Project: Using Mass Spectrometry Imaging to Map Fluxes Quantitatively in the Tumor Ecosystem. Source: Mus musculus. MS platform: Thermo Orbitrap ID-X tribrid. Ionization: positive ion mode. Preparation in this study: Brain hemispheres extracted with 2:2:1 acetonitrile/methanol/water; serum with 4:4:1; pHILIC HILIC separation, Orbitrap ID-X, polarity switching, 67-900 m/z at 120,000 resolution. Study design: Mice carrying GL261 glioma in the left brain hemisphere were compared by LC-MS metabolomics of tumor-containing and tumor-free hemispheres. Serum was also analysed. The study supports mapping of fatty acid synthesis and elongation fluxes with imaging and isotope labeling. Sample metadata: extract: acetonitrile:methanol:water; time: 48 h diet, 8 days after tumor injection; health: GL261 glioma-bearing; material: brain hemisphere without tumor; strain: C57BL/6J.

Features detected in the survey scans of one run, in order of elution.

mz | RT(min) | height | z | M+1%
139.018 | 14.10 | 4.8e3 | - | -
163.133 | 14.10 | 4.2e3 | - | -
132.965 | 14.10 | 2.9e3 | - | -
98.071 | 14.10 | 2.2e3 | - | -
198.123 | 14.10 | 2.1e3 | - | -
242.913 | 14.10 | 1.7e3 | - | -
100.076 | 14.13 | 7.3e3 | - | -
191.091 | 14.13 | 6.7e3 | - | -
83.060 | 14.13 | 5.8e3 | - | -
132.102 | 14.13 | 5.6e3 | - | -
116.002 | 14.13 | 4.5e3 | - | -
105.055 | 14.13 | 4.5e3 | - | -
115.087 | 14.13 | 4.3e3 | - | -
72.081 | 14.13 | 4.1e3 | - | -
173.081 | 14.13 | 3.8e3 | - | -
74.060 | 14.13 | 2.8e3 | - | -
258.978 | 14.13 | 2.7e3 | - | -
127.050 | 14.13 | 2.1e3 | - | -
193.998 | 14.17 | 4.4e4 | - | -
239.967 | 14.17 | 8.1e3 | - | -
134.012 | 14.17 | 3.4e3 | - | -
435.930 | 14.17 | 3.3e3 | - | -
143.040 | 14.17 | 3.2e3 | - | -
277.926 | 14.17 | 2.7e3 | - | -
253.977 | 14.17 | 2.5e3 | - | -
427.378 | 14.17 | 2.5e3 | - | -
118.035 | 14.17 | 2.0e3 | - | -
500.829 | 14.17 | 1.9e3 | - | -
123.055 | 14.20 | 4.6e4 | - | -
550.881 | 14.20 | 2.8e4 | - | -
376.893 | 14.20 | 2.3e4 | - | -
275.988 | 14.20 | 1.3e4 | - | -
393.920 | 14.20 | 8.6e3 | - | -
270.148 | 14.20 | 8.3e3 | - | -
131.118 | 14.20 | 7.5e3 | - | -
202.925 | 14.20 | 7.0e3 | - | -
126.055 | 14.20 | 4.9e3 | - | -
130.966 | 14.20 | 4.5e3 | - | -
145.985 | 14.20 | 4.0e3 | - | -
105.055 | 14.20 | 3.8e3 | - | -
97.991 | 14.20 | 3.6e3 | - | -
280.994 | 14.20 | 2.9e3 | - | -
101.071 | 14.20 | 2.3e3 | - | -
252.144 | 14.20 | 1.8e3 | - | -
106.086 | 14.20 | 1.8e3 | - | -
638.808 | 14.20 | 1.7e3 | - | -
212.092 | 14.23 | 3.9e4 | - | -
235.966 | 14.23 | 3.1e4 | - | -
259.966 | 14.23 | 2.5e4 | - | -
236.950 | 14.23 | 2.2e4 | - | -
352.928 | 14.23 | 1.5e4 | - | -
574.839 | 14.23 | 1.1e4 | - | -
594.845 | 14.23 | 9.4e3 | - | -
112.051 | 14.23 | 8.7e3 | - | -
159.061 | 14.23 | 6.6e3 | - | -
164.067 | 14.23 | 5.0e3 | - | -
84.044 | 14.23 | 4.7e3 | - | -
116.002 | 14.23 | 4.6e3 | - | -
170.117 | 14.23 | 4.1e3 | - | -
171.149 | 14.23 | 3.8e3 | - | -
96.044 | 14.23 | 3.4e3 | - | -
124.076 | 14.23 | 3.0e3 | - | -
152.082 | 14.23 | 2.9e3 | - | -
218.940 | 14.23 | 2.8e3 | - | -
110.071 | 14.23 | 2.6e3 | - | -
200.957 | 14.23 | 2.5e3 | - | -
244.190 | 14.23 | 2.3e3 | - | -
90.055 | 14.23 | 2.2e3 | - | -
137.071 | 14.23 | 2.2e3 | - | -
278.906 | 14.23 | 2.1e3 | - | -
588.825 | 14.23 | 1.8e3 | - | -
460.849 | 14.23 | 1.8e3 | - | -
472.830 | 14.23 | 1.7e3 | - | -
213.073 | 14.27 | 6.1e3 | - | -
195.123 | 14.27 | 4.7e3 | - | -
144.066 | 14.27 | 3.4e3 | - | -
257.973 | 14.27 | 1.9e3 | - | -
198.950 | 14.30 | 2.4e4 | - | -
114.091 | 14.30 | 7.7e3 | - | -
220.932 | 14.30 | 5.1e3 | - | -
159.113 | 14.30 | 4.3e3 | - | -
102.055 | 14.30 | 3.8e3 | - | -
182.077 | 14.30 | 3.4e3 | - | -
173.081 | 14.30 | 3.4e3 | - | -
180.044 | 14.30 | 2.1e3 | - | -
261.949 | 14.30 | 2.1e3 | - | -
141.051 | 14.33 | 1.1e4 | - | -
131.118 | 14.33 | 8.2e3 | - | -
161.050 | 14.33 | 7.7e3 | - | -
95.060 | 14.33 | 4.1e3 | - | -
125.071 | 14.33 | 3.9e3 | - | -
123.080 | 14.33 | 3.6e3 | - | -
112.076 | 14.33 | 2.5e3 | - | -
456.909 | 14.33 | 1.8e3 | - | -
120.024 | 14.37 | 6.3e3 | - | -
86.060 | 14.37 | 6.3e3 | - | -
157.029 | 14.37 | 6.2e3 | - | -
83.060 | 14.37 | 5.0e3 | - | -
88.076 | 14.37 | 4.6e3 | - | -
163.133 | 14.37 | 4.3e3 | - | -
143.040 | 14.37 | 3.8e3 | - | -
103.075 | 14.40 | 5.2e3 | - | -
137.050 | 14.40 | 4.5e3 | - | -
159.113 | 14.40 | 3.5e3 | - | -
96.044 | 14.40 | 3.3e3 | - | -
115.086 | 14.40 | 3.0e3 | - | -
116.071 | 14.43 | 5.4e3 | - | -
97.991 | 14.43 | 4.1e3 | - | -
111.055 | 14.43 | 3.5e3 | - | -
144.102 | 14.43 | 1.8e3 | - | -
100.024 | 14.47 | 5.5e3 | - | -
132.102 | 14.47 | 5.1e3 | - | -
95.060 | 14.47 | 3.1e3 | - | -
105.954 | 14.47 | 2.2e3 | - | -
98.983 | 14.50 | 8.2e3 | - | -
123.040 | 14.50 | 4.9e3 | - | -
236.934 | 14.50 | 4.5e3 | - | -
143.040 | 14.50 | 4.4e3 | - | -
151.061 | 14.50 | 3.3e3 | - | -
259.962 | 14.50 | 2.5e3 | - | -
118.086 | 14.50 | 2.5e3 | - | -
814.741 | 14.50 | 1.8e3 | - | -
236.947 | 14.50 | 1.8e3 | - | -
238.935 | 14.50 | 1.7e3 | - | -
212.092 | 14.53 | 4.8e4 | - | -
121.086 | 14.53 | 1.0e4 | - | -
220.932 | 14.53 | 6.2e3 | - | -
170.117 | 14.53 | 4.0e3 | - | -
109.076 | 14.53 | 3.0e3 | - | -
636.801 | 14.53 | 2.5e3 | - | -
377.936 | 14.53 | 2.4e3 | - | -
237.993 | 14.53 | 2.3e3 | - | -
258.932 | 14.53 | 2.2e3 | - | -
274.944 | 14.53 | 1.9e3 | - | -
203.082 | 14.53 | 1.8e3 | - | -
177.975 | 14.56 | 1.1e4 | - | -
193.995 | 14.56 | 7.0e3 | - | -
416.864 | 14.56 | 1.7e3 | - | -
112.051 | 14.60 | 7.7e3 | - | -
86.060 | 14.60 | 5.9e3 | - | -
202.925 | 14.60 | 5.1e3 | - | -
280.121 | 14.60 | 4.6e3 | - | -
111.055 | 14.60 | 4.0e3 | - | -
175.039 | 14.60 | 2.1e3 | - | -
158.154 | 14.63 | 4.8e3 | - | -
116.071 | 14.63 | 4.5e3 | - | -
144.065 | 14.63 | 3.3e3 | - | -
151.096 | 14.63 | 2.9e3 | - | -
74.096 | 14.66 | 5.5e4 | - | -
74.096 | 14.66 | 1.2e4 | - | -
114.091 | 14.66 | 6.9e3 | - | -
88.076 | 14.66 | 5.3e3 | - | -
137.050 | 14.66 | 4.4e3 | - | -
173.081 | 14.66 | 4.1e3 | - | -
257.038 | 14.66 | 2.2e3 | - | -
97.005 | 14.66 | 2.0e3 | - | -
179.061 | 14.70 | 1.7e4 | - | -
139.018 | 14.70 | 5.0e3 | - | -
103.075 | 14.70 | 5.0e3 | - | -
125.071 | 14.70 | 4.7e3 | - | -
100.024 | 14.70 | 3.9e3 | - | -
105.954 | 14.70 | 3.1e3 | - | -
137.046 | 14.70 | 2.6e3 | - | -
199.956 | 14.70 | 2.4e3 | - | -
98.984 | 14.73 | 3.3e4 | - | -
190.107 | 14.73 | 6.2e3 | - | -
80.049 | 14.73 | 5.9e3 | - | -
115.087 | 14.73 | 3.0e3 | - | -
111.092 | 14.73 | 2.8e3 | - | -
612.796 | 14.73 | 1.7e3 | - | -
528.899 | 14.76 | 2.1e4 | - | -
100.076 | 14.76 | 9.3e3 | - | -
159.061 | 14.76 | 6.8e3 | - | -
151.087 | 14.76 | 2.2e3 | - | -
294.155 | 14.76 | 1.9e3 | - | -
376.921 | 14.76 | 1.9e3 | - | -
596.821 | 14.80 | 5.8e3 | - | -
83.060 | 14.80 | 5.4e3 | - | -
97.991 | 14.80 | 3.3e3 | - | -
114.055 | 14.80 | 3.3e3 | - | -
400.244 | 14.80 | 2.3e3 | - | -
259.117 | 14.80 | 2.1e3 | - | -
121.086 | 14.83 | 1.1e4 | - | -
164.067 | 14.83 | 5.0e3 | - | -
110.060 | 14.83 | 3.5e3 | - | -
90.055 | 14.83 | 2.8e3 | - | -
276.989 | 14.83 | 2.3e3 | - | -
114.091 | 14.86 | 8.5e3 | - | -
112.051 | 14.86 | 7.9e3 | - | -
132.102 | 14.86 | 5.0e3 | - | -
612.824 | 14.86 | 2.5e3 | - | -
146.980 | 14.89 | 4.8e4 | 1 | 5
86.060 | 14.89 | 8.4e3 | - | -
89.060 | 14.89 | 6.5e3 | - | -
130.967 | 14.89 | 5.5e3 | - | -
102.055 | 14.89 | 5.0e3 | - | -
95.060 | 14.89 | 4.7e3 | - | -
124.059 | 14.89 | 3.3e3 | - | -
156.102 | 14.89 | 2.0e3 | - | -
636.788 | 14.89 | 1.7e3 | - | -
178.975 | 14.93 | 1.4e4 | - | -
552.857 | 14.93 | 1.2e4 | - | -
91.029 | 14.93 | 8.0e3 | - | -
88.112 | 14.93 | 7.8e3 | - | -
103.956 | 14.93 | 6.6e3 | - | -
123.080 | 14.93 | 4.6e3 | - | -
728.822 | 14.93 | 3.8e3 | - | -
100.039 | 14.93 | 2.8e3 | - | -
172.097 | 14.93 | 2.7e3 | - | -
792.745 | 14.93 | 2.5e3 | - | -
814.743 | 14.93 | 2.3e3 | - | -
93.040 | 14.93 | 2.3e3 | - | -
383.218 | 14.93 | 2.1e3 | - | -
148.060 | 14.93 | 1.9e3 | - | -
134.071 | 14.93 | 1.8e3 | - | -
79.042 | 14.96 | 9.8e3 | - | -
134.012 | 14.96 | 4.3e3 | - | -
74.060 | 14.96 | 3.4e3 | - | -
112.051 | 14.99 | 8.3e3 | - | -
100.024 | 14.99 | 4.7e3 | - | -
105.954 | 14.99 | 3.4e3 | - | -
120.081 | 14.99 | 2.4e3 | - | -
78.009 | 14.99 | 1.8e3 | - | -
375.920 | 14.99 | 1.8e3 | - | -
115.069 | 14.99 | 1.7e3 | - | -
103.075 | 15.03 | 6.0e3 | - | -
99.055 | 15.03 | 4.9e3 | - | -
159.113 | 15.03 | 4.0e3 | - | -
173.081 | 15.03 | 3.8e3 | - | -
638.777 | 15.03 | 2.7e3 | - | -
91.029 | 15.06 | 7.3e3 | - | -
83.060 | 15.06 | 6.8e3 | - | -
130.966 | 15.06 | 5.9e3 | - | -
191.091 | 15.06 | 5.7e3 | - | -
151.097 | 15.06 | 3.9e3 | - | -
98.060 | 15.06 | 2.7e3 | - | -
792.760 | 15.06 | 2.2e3 | - | -
130.159 | 15.09 | 1.0e4 | - | -
190.107 | 15.09 | 7.0e3 | - | -
72.081 | 15.09 | 6.3e3 | - | -
132.102 | 15.09 | 5.5e3 | - | -
116.002 | 15.09 | 5.3e3 | - | -
128.071 | 15.09 | 5.0e3 | - | -
96.044 | 15.09 | 4.6e3 | - | -
102.055 | 15.09 | 4.4e3 | - | -
134.012 | 15.09 | 3.8e3 | - | -
139.095 | 15.09 | 1.9e3 | - | -
92.037 | 15.12 | 3.1e4 | - | -
157.028 | 15.12 | 6.2e3 | - | -
88.076 | 15.12 | 5.8e3 | - | -
202.925 | 15.12 | 5.6e3 | - | -
159.061 | 15.12 | 5.0e3 | - | -
139.018 | 15.12 | 5.0e3 | - | -
139.123 | 15.12 | 4.9e3 | - | -
137.046 | 15.12 | 3.3e3 | - | -
136.076 | 15.12 | 3.1e3 | - | -
69.033 | 15.12 | 2.5e3 | - | -
335.925 | 15.12 | 2.4e3 | - | -
182.118 | 15.12 | 2.1e3 | - | -
129.102 | 15.12 | 2.1e3 | - | -
261.949 | 15.12 | 2.0e3 | - | -
520.816 | 15.12 | 1.9e3 | - | -
408.893 | 15.12 | 1.9e3 | - | -
594.812 | 15.12 | 1.9e3 | - | -
89.060 | 15.16 | 4.9e3 | - | -
144.066 | 15.16 | 4.8e3 | - | -
113.107 | 15.16 | 4.7e3 | - | -
115.087 | 15.16 | 3.3e3 | - | -
91.054 | 15.16 | 3.0e3 | - | -
142.086 | 15.16 | 2.8e3 | - | -
218.940 | 15.16 | 2.8e3 | - | -
112.076 | 15.16 | 2.7e3 | - | -
194.117 | 15.16 | 2.7e3 | - | -
107.070 | 15.16 | 2.1e3 | - | -
189.123 | 15.16 | 2.1e3 | - | -
575.829 | 15.16 | 1.9e3 | - | -
153.091 | 15.16 | 1.8e3 | - | -
726.845 | 15.19 | 7.8e3 | - | -
128.953 | 15.19 | 5.9e3 | - | -
111.055 | 15.19 | 4.6e3 | - | -
163.133 | 15.19 | 4.4e3 | - | -
130.086 | 15.19 | 3.7e3 | - | -
74.060 | 15.19 | 3.6e3 | - | -
97.991 | 15.19 | 3.3e3 | - | -
114.055 | 15.19 | 2.7e3 | - | -
146.980 | 15.22 | 6.9e4 | 1 | 5
131.118 | 15.22 | 9.9e3 | - | -
72.081 | 15.22 | 6.1e3 | - | -
95.060 | 15.22 | 5.8e3 | - | -
158.154 | 15.22 | 5.8e3 | - | -
123.040 | 15.22 | 5.5e3 | - | -
100.024 | 15.22 | 5.2e3 | - | -
116.002 | 15.22 | 5.1e3 | - | -
126.055 | 15.22 | 5.0e3 | - | -
125.071 | 15.22 | 4.8e3 | - | -
116.071 | 15.22 | 4.6e3 | - | -
127.087 | 15.22 | 2.6e3 | - | -
110.071 | 15.22 | 2.2e3 | - | -
472.830 | 15.22 | 1.9e3 | - | -
590.801 | 15.22 | 1.7e3 | - | -
204.088 | 15.22 | 1.7e3 | - | -
130.966 | 15.25 | 7.8e3 | - | -
86.096 | 15.25 | 4.6e3 | - | -
105.954 | 15.25 | 4.5e3 | - | -
115.050 | 15.25 | 2.0e3 | - | -
168.066 | 15.25 | 1.7e3 | - | -
74.096 | 15.29 | 3.1e4 | 1 | 13
145.986 | 15.29 | 5.9e3 | - | -
130.050 | 15.29 | 4.0e3 | - | -
199.956 | 15.29 | 3.2e3 | - | -
125.107 | 15.29 | 2.9e3 | - | -
138.055 | 15.29 | 2.7e3 | - | -
214.087 | 15.29 | 1.7e3 | - | -
103.956 | 15.32 | 1.2e4 | - | -
114.091 | 15.32 | 8.5e3 | - | -
80.049 | 15.32 | 6.8e3 | - | -
139.123 | 15.32 | 6.4e3 | - | -
89.060 | 15.32 | 5.5e3 | - | -
132.102 | 15.32 | 5.4e3 | - | -
195.123 | 15.32 | 4.8e3 | - | -
103.075 | 15.32 | 4.5e3 | - | -
118.065 | 15.32 | 2.5e3 | - | -
203.183 | 15.32 | 2.4e3 | - | -
196.080 | 15.32 | 1.9e3 | - | -
189.087 | 15.32 | 1.8e3 | - | -
123.100 | 15.35 | 6.0e3 | - | -
123.080 | 15.35 | 5.5e3 | - | -
113.107 | 15.35 | 4.9e3 | - | -
99.055 | 15.35 | 4.3e3 | - | -
113.035 | 15.35 | 2.2e3 | - | -
179.107 | 15.35 | 1.8e3 | - | -
128.953 | 15.39 | 5.8e3 | - | -
88.076 | 15.39 | 5.7e3 | - | -
123.040 | 15.39 | 4.6e3 | - | -
159.113 | 15.39 | 3.9e3 | - | -
172.116 | 15.39 | 3.3e3 | - | -
365.207 | 15.39 | 2.4e3 | - | -
331.954 | 15.39 | 2.4e3 | - | -
566.845 | 15.39 | 2.3e3 | - | -
414.849 | 15.39 | 2.1e3 | - | -
139.087 | 15.39 | 2.0e3 | - | -
169.097 | 15.39 | 1.8e3 | - | -
352.928 | 15.42 | 2.0e4 | - | -
277.972 | 15.42 | 6.7e3 | - | -
220.932 | 15.42 | 5.5e3 | - | -
132.102 | 15.42 | 4.9e3 | - | -
132.965 | 15.42 | 3.9e3 | - | -
110.071 | 15.42 | 3.1e3 | - | -
630.784 | 15.42 | 1.9e3 | - | -
410.041 | 15.42 | 1.7e3 | - | -
122.095 | 15.45 | 1.8e4 | - | -
141.051 | 15.45 | 1.0e4 | - | -
83.060 | 15.45 | 7.2e3 | - | -
157.028 | 15.45 | 5.9e3 | - | -
113.107 | 15.45 | 5.5e3 | - | -
84.044 | 15.45 | 4.7e3 | - | -
173.081 | 15.45 | 3.7e3 | - | -
86.096 | 15.45 | 2.8e3 | - | -
456.909 | 15.45 | 2.2e3 | - | -
262.144 | 15.45 | 1.7e3 | - | -
552.845 | 15.48 | 1.7e4 | - | -
574.827 | 15.48 | 1.7e4 | - | -
177.975 | 15.48 | 1.0e4 | - | -
103.956 | 15.48 | 1.0e4 | - | -
91.029 | 15.48 | 9.4e3 | - | -
131.118 | 15.48 | 8.6e3 | - | -
159.061 | 15.48 | 6.0e3 | - | -
103.075 | 15.48 | 5.3e3 | - | -
188.070 | 15.48 | 5.0e3 | - | -
105.954 | 15.48 | 5.0e3 | - | -
163.133 | 15.48 | 4.9e3 | - | -
89.060 | 15.48 | 4.5e3 | - | -
118.065 | 15.48 | 3.7e3 | - | -
125.107 | 15.48 | 3.5e3 | - | -
130.050 | 15.48 | 3.2e3 | - | -
588.837 | 15.48 | 3.2e3 | - | -
337.944 | 15.48 | 2.8e3 | - | -
156.102 | 15.48 | 2.6e3 | - | -
792.745 | 15.48 | 2.5e3 | - | -
313.176 | 15.48 | 2.3e3 | - | -
85.076 | 15.48 | 1.8e3 | - | -
550.868 | 15.52 | 6.6e3 | - | -
750.790 | 15.52 | 6.0e3 | - | -
191.091 | 15.52 | 5.6e3 | - | -
199.180 | 15.52 | 4.6e3 | - | -
102.055 | 15.52 | 4.6e3 | - | -
143.039 | 15.52 | 4.0e3 | - | -
105.055 | 15.52 | 3.9e3 | - | -
612.811 | 15.52 | 3.3e3 | - | -
91.054 | 15.52 | 3.1e3 | - | -
183.101 | 15.52 | 1.8e3 | - | -
277.128 | 15.52 | 1.8e3 | - | -
154.123 | 15.55 | 4.4e3 | - | -
90.055 | 15.55 | 3.6e3 | - | -
190.066 | 15.55 | 2.6e3 | - | -
297.970 | 15.55 | 2.4e3 | - | -
427.378 | 15.55 | 2.3e3 | - | -
220.932 | 15.58 | 5.0e3 | - | -
374.910 | 15.58 | 4.3e3 | - | -
259.117 | 15.58 | 2.3e3 | - | -
